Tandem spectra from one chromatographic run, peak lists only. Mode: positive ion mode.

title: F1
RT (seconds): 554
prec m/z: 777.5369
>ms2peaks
87.043   9
99.080   7
117.090   9
175.133   7
337.107   6
365.145   6
774.547   7
775.058   15
775.564   20
777.536   100

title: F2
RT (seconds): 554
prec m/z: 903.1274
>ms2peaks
186.118   7
680.117   7
898.940   9
899.620   8
900.128   10
900.298   9
900.647   11
901.168   11
901.617   23
903.129   100

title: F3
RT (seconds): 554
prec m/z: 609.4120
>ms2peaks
81.032   7
101.071   10
117.090   14
175.130   10
253.170   8
565.067   8
600.641   10
606.052   8
607.771   10
609.419   100

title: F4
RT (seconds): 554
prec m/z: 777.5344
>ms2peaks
81.030   8
117.092   9
157.121   7
175.132   8
233.188   6
757.527   7
774.591   7
775.057   28
775.560   17
777.533   100

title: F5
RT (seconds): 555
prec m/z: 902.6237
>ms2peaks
99.078   5
117.093   6
157.119   5
233.181   6
735.462   7
893.158   5
899.134   5
900.145   17
900.660   17
902.618   100

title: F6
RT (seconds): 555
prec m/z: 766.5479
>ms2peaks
81.031   22
206.140   18
235.159   20
762.522   28
763.016   55
763.517   58
764.016   23
764.188   56
764.525   100
764.866   56

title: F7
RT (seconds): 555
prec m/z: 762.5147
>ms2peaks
99.079   8
117.086   8
157.122   18
235.160   19
247.829   8
466.300   8
740.516   8
760.028   22
760.540   18
762.515   100

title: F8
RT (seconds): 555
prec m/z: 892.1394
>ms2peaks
87.043   18
117.091   100
175.134   56
186.123   31
190.899   15
233.176   35
244.166   48
302.208   25
833.483   14
889.728   17

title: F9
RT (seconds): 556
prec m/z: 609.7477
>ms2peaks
87.043   12
94.088   7
165.162   6
186.119   8
233.169   13
245.177   7
247.834   7
599.683   6
603.442   6
609.747   100

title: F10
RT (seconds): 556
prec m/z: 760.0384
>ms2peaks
99.080   100
117.092   66
175.133   74
267.177   86
438.288   84
467.315   84
496.328   67
756.497   70
756.532   71
760.044   99

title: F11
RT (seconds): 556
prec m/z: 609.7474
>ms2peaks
100.088   6
117.091   13
145.087   4
155.073   4
215.146   10
247.828   6
267.178   9
429.276   6
607.758   10
609.748   100

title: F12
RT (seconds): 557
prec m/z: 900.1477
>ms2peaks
175.133   50
206.140   23
233.177   36
389.248   35
417.282   22
619.407   30
737.508   23
897.623   34
898.160   24
900.142   100

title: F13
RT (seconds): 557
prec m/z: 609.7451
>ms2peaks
87.045   5
99.080   8
115.074   6
233.180   8
244.161   10
286.854   7
291.220   6
305.886   8
605.278   5
609.749   100

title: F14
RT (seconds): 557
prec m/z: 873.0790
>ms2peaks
87.045   13
207.123   13
337.099   21
849.592   11
850.090   12
850.580   12
870.098   17
870.601   40
870.669   11
873.080   100

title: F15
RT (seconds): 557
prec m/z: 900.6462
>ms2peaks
115.078   32
175.133   30
215.145   20
311.214   20
337.105   23
447.291   20
897.607   19
898.918   33
899.124   29
900.658   100

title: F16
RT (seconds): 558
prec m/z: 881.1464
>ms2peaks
99.079   20
115.075   18
117.092   100
175.133   50
233.175   27
262.194   17
263.199   14
291.219   12
337.104   23
878.945   19

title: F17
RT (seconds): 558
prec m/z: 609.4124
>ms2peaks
81.029   6
87.043   4
174.071   5
175.130   5
186.128   8
233.174   5
247.825   8
371.235   6
409.271   6
609.416   100

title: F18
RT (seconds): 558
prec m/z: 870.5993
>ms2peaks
87.043   52
99.079   52
371.774   28
467.812   29
849.588   68
849.999   33
850.059   67
867.617   31
868.122   85
870.596   100

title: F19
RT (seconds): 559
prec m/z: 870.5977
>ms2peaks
87.044   63
203.125   25
337.107   22
820.551   22
826.565   14
849.568   34
850.091   19
850.565   15
868.644   16
870.598   100

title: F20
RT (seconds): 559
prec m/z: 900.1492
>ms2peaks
86.019   34
117.088   85
157.118   37
186.127   38
233.175   38
302.188   33
365.132   32
842.241   32
897.952   31
900.148   100

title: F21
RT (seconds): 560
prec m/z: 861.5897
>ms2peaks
87.043   100
115.078   10
117.090   12
157.124   16
200.120   11
203.126   43
229.145   23
233.171   15
258.165   20
261.169   18

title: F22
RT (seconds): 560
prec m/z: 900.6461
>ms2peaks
115.075   27
117.091   27
175.134   65
233.177   49
299.219   26
505.334   26
842.919   29
872.590   31
899.137   29
900.648   100

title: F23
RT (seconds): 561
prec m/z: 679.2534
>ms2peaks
117.093   8
337.104   45
338.111   13
365.135   100
366.139   19
367.142   4
631.389   5
675.945   4
677.353   7
677.412   32

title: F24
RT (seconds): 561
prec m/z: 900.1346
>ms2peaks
99.080   29
117.086   46
175.136   27
337.105   30
429.281   24
737.549   22
795.553   38
814.528   27
898.317   27
900.147   100

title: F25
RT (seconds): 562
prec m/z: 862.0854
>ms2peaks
87.044   100
101.095   20
117.090   23
200.124   24
203.130   25
229.143   17
233.169   13
258.162   23
287.186   18
345.227   15

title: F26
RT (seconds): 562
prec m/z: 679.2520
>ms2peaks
87.042   6
117.090   7
337.104   42
338.108   9
365.136   100
366.140   19
367.142   6
631.410   10
676.461   5
677.402   34

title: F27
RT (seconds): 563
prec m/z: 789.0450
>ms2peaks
87.043   29
117.090   30
157.120   28
175.133   33
337.108   32
785.518   92
786.019   84
786.543   61
787.043   100
789.051   29

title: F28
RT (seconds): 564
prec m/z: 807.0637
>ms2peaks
87.043   9
157.119   10
215.152   12
293.705   12
458.291   10
467.329   10
804.073   21
804.578   22
805.525   35
807.058   100

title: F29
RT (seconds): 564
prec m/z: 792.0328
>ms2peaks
99.080   19
157.121   16
215.163   19
235.162   19
337.106   33
358.826   16
739.517   14
747.471   16
789.053   37
792.035   100

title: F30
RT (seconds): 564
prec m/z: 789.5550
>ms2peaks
115.075   38
190.897   34
619.364   34
747.499   40
785.525   55
786.019   79
786.577   54
787.035   100
787.544   83
789.556   66

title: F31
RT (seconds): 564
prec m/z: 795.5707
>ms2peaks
115.074   12
157.123   24
190.902   23
206.141   11
747.508   9
791.534   100
792.034   96
792.534   47
793.044   14
793.494   48

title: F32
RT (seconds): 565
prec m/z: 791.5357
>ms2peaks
81.030   12
157.123   11
175.135   8
190.903   11
206.141   11
235.160   10
264.180   9
789.062   33
789.554   35
791.532   100

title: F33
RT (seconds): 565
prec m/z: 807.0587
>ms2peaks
87.043   8
117.093   5
157.121   5
244.178   8
466.298   7
804.075   17
804.564   10
805.342   5
805.532   17
807.056   100

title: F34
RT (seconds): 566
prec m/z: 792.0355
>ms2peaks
87.043   13
99.081   32
157.122   24
264.175   10
747.513   9
768.523   14
789.047   15
789.545   30
790.062   10
792.038   100

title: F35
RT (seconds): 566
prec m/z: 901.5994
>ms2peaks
87.042   24
841.584   9
841.897   9
850.591   9
879.107   14
879.608   8
899.125   22
899.616   32
899.960   10
901.597   100

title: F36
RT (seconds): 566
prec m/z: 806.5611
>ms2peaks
99.080   10
117.090   13
157.124   8
158.127   11
206.139   9
549.438   8
802.890   9
804.075   14
804.580   38
806.557   100

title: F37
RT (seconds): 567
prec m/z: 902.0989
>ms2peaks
87.044   18
258.166   5
841.928   5
878.596   8
879.095   8
899.121   22
899.274   6
899.629   26
900.119   19
902.100   100

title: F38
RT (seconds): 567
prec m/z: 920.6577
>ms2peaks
99.079   37
117.092   100
175.129   52
233.172   56
244.167   40
565.971   37
677.980   66
789.994   78
916.125   47
917.107   40

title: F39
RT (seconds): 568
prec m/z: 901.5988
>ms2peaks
87.044   16
417.240   6
878.600   7
879.099   11
879.600   9
898.958   5
899.122   29
899.286   4
899.624   41
901.597   100

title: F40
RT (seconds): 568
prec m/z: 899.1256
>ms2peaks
87.046   28
117.090   20
203.126   24
233.177   22
842.262   26
878.593   42
879.099   50
879.599   38
897.157   40
899.122   100

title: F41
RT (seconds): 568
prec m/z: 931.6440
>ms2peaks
81.030   4
99.088   3
233.175   4
337.109   7
612.425   3
845.102   3
880.623   3
929.156   8
929.691   16
931.646   100

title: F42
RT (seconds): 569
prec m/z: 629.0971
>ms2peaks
81.032   5
175.129   6
186.124   7
190.901   14
233.176   8
267.183   6
311.212   5
625.401   4
627.124   5
629.095   100

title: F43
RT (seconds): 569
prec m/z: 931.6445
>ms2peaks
81.029   4
87.044   4
117.093   5
175.139   4
233.173   3
371.248   3
928.170   5
929.171   14
929.663   22
931.645   100

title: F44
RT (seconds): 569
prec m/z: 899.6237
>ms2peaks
87.043   86
841.587   20
841.920   24
878.599   29
879.104   49
879.600   26
896.649   21
897.135   17
897.960   17
899.628   100

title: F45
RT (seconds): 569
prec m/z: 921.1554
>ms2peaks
87.043   59
117.090   100
175.133   96
215.148   98
233.174   49
302.208   50
321.925   46
677.975   53
789.982   51
919.299   61

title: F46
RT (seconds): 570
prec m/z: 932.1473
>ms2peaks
117.090   5
175.129   3
244.161   4
928.634   3
929.169   13
929.672   16
930.162   7
930.456   4
930.626   14
932.149   100

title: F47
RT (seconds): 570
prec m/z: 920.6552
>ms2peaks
117.090   100
175.133   86
215.144   33
233.176   30
244.166   32
273.189   49
565.964   25
916.126   26
916.618   40
917.118   36

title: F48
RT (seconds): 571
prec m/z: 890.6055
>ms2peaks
87.044   100
175.133   17
200.122   27
203.129   43
229.144   20
233.177   21
258.165   30
287.187   17
841.917   18
886.593   25

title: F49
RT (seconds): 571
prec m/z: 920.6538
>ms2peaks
117.091   100
175.133   79
186.126   30
215.144   40
233.173   49
244.169   46
273.189   66
916.626   30
917.126   40
917.637   31

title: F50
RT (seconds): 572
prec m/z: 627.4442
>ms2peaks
115.080   44
117.090   81
175.132   67
186.124   37
190.903   100
191.897   27
215.150   41
244.167   31
286.885   27
291.215   37

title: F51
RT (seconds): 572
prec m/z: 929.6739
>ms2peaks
87.042   19
157.124   17
175.129   15
186.125   18
233.173   16
273.194   17
496.334   14
844.594   22
853.599   18
929.668   100

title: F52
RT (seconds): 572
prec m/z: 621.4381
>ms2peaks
117.094   29
175.136   14
186.124   20
190.901   14
215.145   15
273.193   28
371.253   14
467.306   19
618.407   25
619.364   100

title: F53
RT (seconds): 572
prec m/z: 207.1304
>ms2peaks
83.058   4
84.059   3
124.088   21
125.071   9
125.090   5
148.085   42
149.094   5
165.112   100
166.095   29
166.120   14

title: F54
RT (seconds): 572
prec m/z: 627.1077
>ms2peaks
117.092   41
157.100   29
175.135   29
186.125   67
190.902   100
208.908   32
215.142   50
244.165   62
539.272   27
625.392   40

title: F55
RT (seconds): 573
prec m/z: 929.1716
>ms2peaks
81.031   31
87.045   43
117.093   68
186.124   34
273.184   31
429.283   32
621.435   38
844.560   48
911.669   27
929.174   100

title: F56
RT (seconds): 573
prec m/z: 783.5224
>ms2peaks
87.044   34
117.093   24
175.132   15
337.106   20
780.034   15
780.553   14
781.193   23
781.546   23
781.877   25
783.531   100

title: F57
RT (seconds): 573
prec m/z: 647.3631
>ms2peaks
81.030   3
87.043   4
117.091   6
190.911   4
214.158   3
337.065   3
337.105   100
338.108   9
644.453   4
647.363   24

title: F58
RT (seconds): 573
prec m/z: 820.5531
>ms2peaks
115.075   15
157.121   12
206.141   19
337.105   23
764.193   16
764.863   17
817.064   12
818.071   27
818.579   16
820.557   100

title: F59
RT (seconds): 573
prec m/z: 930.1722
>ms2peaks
117.088   40
175.130   52
186.126   32
255.160   27
339.238   31
756.486   27
844.070   33
928.167   35
928.637   33
930.173   100

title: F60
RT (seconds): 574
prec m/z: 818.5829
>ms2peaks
99.081   30
769.519   25
797.545   24
814.550   65
815.043   99
815.568   100
816.067   50
816.572   46
816.653   22
818.574   59

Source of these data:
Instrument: maXis
Run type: blank
Title: Danone fermentation study
Repository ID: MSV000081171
